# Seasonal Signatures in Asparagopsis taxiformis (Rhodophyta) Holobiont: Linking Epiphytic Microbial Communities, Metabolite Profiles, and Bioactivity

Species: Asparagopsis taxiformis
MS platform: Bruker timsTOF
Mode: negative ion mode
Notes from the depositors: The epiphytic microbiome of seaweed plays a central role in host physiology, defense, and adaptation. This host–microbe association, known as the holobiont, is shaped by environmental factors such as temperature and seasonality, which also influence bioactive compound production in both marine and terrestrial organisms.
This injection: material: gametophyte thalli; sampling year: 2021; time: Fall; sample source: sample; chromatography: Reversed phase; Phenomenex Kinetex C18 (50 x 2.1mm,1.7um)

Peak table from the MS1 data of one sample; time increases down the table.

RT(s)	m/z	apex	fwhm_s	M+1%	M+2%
659	653.4589	4.1e4	24	51	53
659	587.3395	4.0e4	36	45	48
659	641.5732	3.9e4	32	54	20
659	239.0779	3.7e4	61	17	12
659	785.6696	3.3e4	51	60	28
659	551.3627	2.6e4	36	42	24
659	593.3739	2.3e4	40	47	22
659	658.2917	1.8e4	15	31	-
659	365.1643	1.6e4	73	32	15
659	638.2874	1.1e4	13	33	-
659	705.5807	1.1e4	22	45	36
659	611.3296	1.1e4	35	48	28
659	821.6462	1.0e4	24	67	67
659	677.4492	9.9e3	36	67	33
659	597.3680	9.6e3	37	46	25
659	569.3292	9.4e3	19	43	46
659	801.5726	8.6e3	29	50	-
659	761.5783	6.6e3	54	63	49
659	815.5878	6.1e3	24	49	-
659	710.2645	5.5e3	13	-	-
659	718.6085	5.4e3	18	51	-
659	696.6143	4.8e3	23	48	-
661	473.3852	2.3e5	64	36	11
661	687.5784	2.1e5	65	54	22
661	579.3577	4.2e4	64	42	19
661	715.4177	2.8e4	11	42	-
661	543.2345	2.5e4	8	-	-
661	715.6094	1.1e4	69	60	33
661	831.6748	1.1e4	73	69	34
661	663.4878	1.1e4	87	50	26
661	701.5414	7.0e3	35	54	30
661	791.3482	5.1e3	13	-	-
663	519.3908	3.6e5	101	38	13
663	493.3898	2.6e5	7	34	6
663	479.3743	1.7e5	7	32	6
663	617.4823	1.3e5	78	52	21
663	648.3116	2.1e4	9	34	-
663	668.3180	1.7e4	11	28	-
663	401.3428	1.4e4	5	-	-
663	433.3689	1.2e4	5	-	-
663	662.3272	1.1e4	9	35	-
663	419.3527	1.0e4	5	-	-
663	451.3796	7.7e3	5	-	-
663	469.3457	7.3e3	7	-	-
663	723.4542	7.1e3	62	53	-
663	100.9337	7.0e3	94	-	-
665	449.2945	5.0e4	101	39	-
665	709.4075	2.7e4	8	44	-
667	311.2959	8.0e4	7	-	-
667	425.3637	6.7e3	14	-	-
668	611.4684	5.4e3	7	-	-
669	564.3446	6.7e3	5	41	-
669	118.9184	6.2e3	71	-	-
669	161.1004	4.9e3	54	-	-
671	337.3116	3.2e4	6	23	-
672	434.3089	4.1e4	5	26	-
672	575.4321	1.9e4	9	42	11
673	364.3219	8.7e3	6	-	-
673	305.1805	6.0e3	6	-	-
678	460.3434	4.1e4	7	35	-
680	353.3428	3.4e4	12	28	4
680	672.2731	1.0e4	11	28	-
681	282.2807	4.4e4	10	22	-
681	601.2397	5.1e3	6	-	-
683	686.3087	2.6e5	9	31	6
683	700.3245	7.6e4	10	32	6
683	676.2795	1.9e4	10	30	33
683	516.2881	8.3e3	12	28	-
683	640.3025	5.6e3	9	30	-
690	497.3404	9.7e3	7	33	36
690	483.3249	7.4e3	7	30	33
698	237.9158	5.6e3	17	-	-
700	238.9122	2.0e4	15	-	-
700	318.8848	6.7e3	10	21	47
701	236.9162	3.5e4	16	-	-
701	122.9694	1.3e4	10	-	-
701	178.9452	7.1e3	14	-	-
702	118.9246	5.8e3	15	-	-
702	376.8561	5.2e3	13	-	-
703	276.8749	1.0e4	14	-	-
703	136.8918	5.9e3	19	-	-
703	240.9082	5.0e3	14	-	-
704	134.8946	2.0e4	19	-	-
715	352.8620	6.3e3	21	-	-
715	246.8983	4.8e3	18	-	-
723	114.9342	5.1e3	34	-	-
724	116.9285	7.5e4	62	-	-
727	194.9060	2.6e4	61	-	-
728	416.8421	5.1e3	33	-	-
729	188.9395	3.2e4	47	-	-
729	334.8966	3.0e4	34	5	-
729	612.7972	1.0e4	24	-	-
730	206.9501	1.4e4	45	-	-
730	312.9146	1.2e4	36	-	-
731	400.8683	3.7e4	29	8	-
731	294.9041	2.3e4	34	7	-
731	506.8323	1.0e4	26	-	-
731	367.8829	9.1e3	22	-	-
731	824.7250	5.9e3	24	-	-
732	440.8607	1.5e4	28	-	-
733	144.9756	1.7e4	35	-	-
734	347.8869	1.0e4	23	-	-
736	100.9857	1.4e4	36	-	-
737	228.9321	2.5e4	38	-	-
784	176.9361	5.3e3	40	-	-
819	228.9321	1.6e4	43	-	-
819	400.8683	1.0e4	35	-	-
823	239.0779	3.4e4	10	17	9
823	261.0598	8.2e3	9	-	-
823	221.0672	6.1e3	9	-	-
825	293.1761	5.9e4	6	18	-
825	236.1055	1.9e4	6	-	-
825	221.1546	1.1e4	6	-	-
825	220.1470	5.7e3	6	-	-
825	315.1580	5.5e3	6	-	-
829	188.9395	2.5e4	45	-	-
829	334.8967	1.4e4	36	-	-
830	294.9042	1.2e4	38	-	-
830	312.9145	6.1e3	42	-	-
831	122.9676	9.4e3	41	-	-
832	206.9502	1.0e4	45	-	-
835	277.1842	7.1e3	7	-	-
837	235.1215	1.1e4	6	-	-
837	221.1547	8.7e3	6	-	-
838	291.2003	5.1e3	6	-	-
863	389.3094	1.1e4	33	28	-
865	365.1643	9.0e3	30	28	-
866	407.2654	2.8e4	37	27	11
866	305.1977	1.9e4	36	23	9
866	467.2867	5.1e3	36	35	-
866	330.2913	5.1e3	36	-	-
867	533.4065	5.0e3	32	39	-
869	329.2884	1.7e4	40	-	-
869	473.3852	1.1e4	30	-	-
870	443.2420	1.1e4	27	31	47
870	509.3617	6.6e3	27	43	-
878	205.1598	3.8e4	7	16	-
886	227.2019	2.1e4	7	20	-
